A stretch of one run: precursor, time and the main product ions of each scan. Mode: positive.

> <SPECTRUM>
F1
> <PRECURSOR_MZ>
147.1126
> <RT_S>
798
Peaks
> 88.988|35
> 100.112|29
> 114.037|35
> 116.956|22
> 118.033|26
> 130.003|30
> 130.069|29
> 130.097|26
> 133.978|100
> 134.939|28
> 134.979|26
> 135.030|31
> 138.069|26
> 140.013|22
$$$$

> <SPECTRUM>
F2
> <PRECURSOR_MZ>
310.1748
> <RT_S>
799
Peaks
> 53.074|67
> 125.094|65
> 146.178|59
> 152.071|64
> 210.084|85
> 211.029|100
> 217.086|62
> 256.115|71
> 270.153|64
> 276.910|82
> 291.093|60
> 294.912|98
> 297.065|62
> 307.851|68
$$$$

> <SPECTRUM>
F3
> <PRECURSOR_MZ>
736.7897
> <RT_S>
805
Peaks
> 97.026|51
> 229.080|33
> 243.055|31
> 304.092|33
> 355.198|30
> 471.170|46
> 521.673|32
> 537.146|31
> 582.721|30
> 618.174|36
> 620.703|31
> 629.702|33
> 688.225|32
> 736.789|100
$$$$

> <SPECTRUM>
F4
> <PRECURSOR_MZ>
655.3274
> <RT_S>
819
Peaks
> 231.133|51
> 236.155|25
> 288.110|31
> 302.140|27
> 328.157|65
> 381.151|26
> 475.151|35
> 477.125|26
> 558.274|51
> 652.220|37
> 652.310|34
> 652.711|34
> 653.260|28
> 655.328|100
$$$$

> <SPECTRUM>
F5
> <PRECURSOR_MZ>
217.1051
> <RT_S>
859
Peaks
> 100.038|24
> 111.052|25
> 128.989|28
> 143.069|26
> 150.088|25
> 154.095|28
> 172.072|24
> 174.998|27
> 176.077|26
> 192.039|32
> 206.087|24
> 212.968|25
> 214.032|25
> 217.104|100
$$$$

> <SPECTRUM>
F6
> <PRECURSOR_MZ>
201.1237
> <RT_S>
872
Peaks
> 138.951|33
> 141.028|34
> 148.136|40
> 155.052|39
> 166.967|32
> 170.080|35
> 176.970|35
> 181.987|36
> 182.046|33
> 184.035|57
> 184.967|100
> 187.016|38
> 191.026|35
> 192.061|34
$$$$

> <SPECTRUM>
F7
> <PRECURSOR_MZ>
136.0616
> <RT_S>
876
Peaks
> 105.121|25
> 108.082|84
> 112.106|85
> 116.941|64
> 123.092|69
> 133.985|100
$$$$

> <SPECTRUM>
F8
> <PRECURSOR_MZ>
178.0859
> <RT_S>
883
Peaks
> 72.033|50
> 119.031|61
> 122.946|51
> 127.072|51
> 132.992|49
> 135.962|51
> 141.083|53
> 146.067|51
> 147.095|100
> 157.062|58
> 157.975|51
> 165.066|62
> 174.094|55
> 176.064|56
$$$$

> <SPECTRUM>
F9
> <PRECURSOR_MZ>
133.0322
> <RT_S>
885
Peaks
> 47.984|79
> 97.961|96
> 106.960|100
> 106.993|77
$$$$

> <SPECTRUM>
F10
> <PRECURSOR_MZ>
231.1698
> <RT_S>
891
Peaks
> 121.090|20
> 129.105|31
> 132.102|26
> 141.000|24
> 152.021|21
> 155.069|21
> 170.005|20
> 182.089|21
> 187.043|22
> 191.940|24
> 193.071|21
> 205.058|21
> 214.146|100
> 231.171|48
$$$$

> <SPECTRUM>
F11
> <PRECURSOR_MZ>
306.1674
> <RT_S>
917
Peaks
> 166.084|13
> 180.100|13
> 228.111|12
> 240.067|12
> 242.114|13
> 255.125|11
> 269.171|13
> 285.130|11
> 286.178|12
> 287.200|13
> 302.947|11
> 304.123|15
> 304.193|16
> 306.167|100
$$$$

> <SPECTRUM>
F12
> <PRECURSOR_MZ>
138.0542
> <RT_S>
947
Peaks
> 120.038|27
> 126.974|37
> 138.055|100
$$$$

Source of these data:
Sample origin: Mus musculus
Instrument: maXis
This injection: material: cecum
Title: Autism MIA mouse model 20140808
Repository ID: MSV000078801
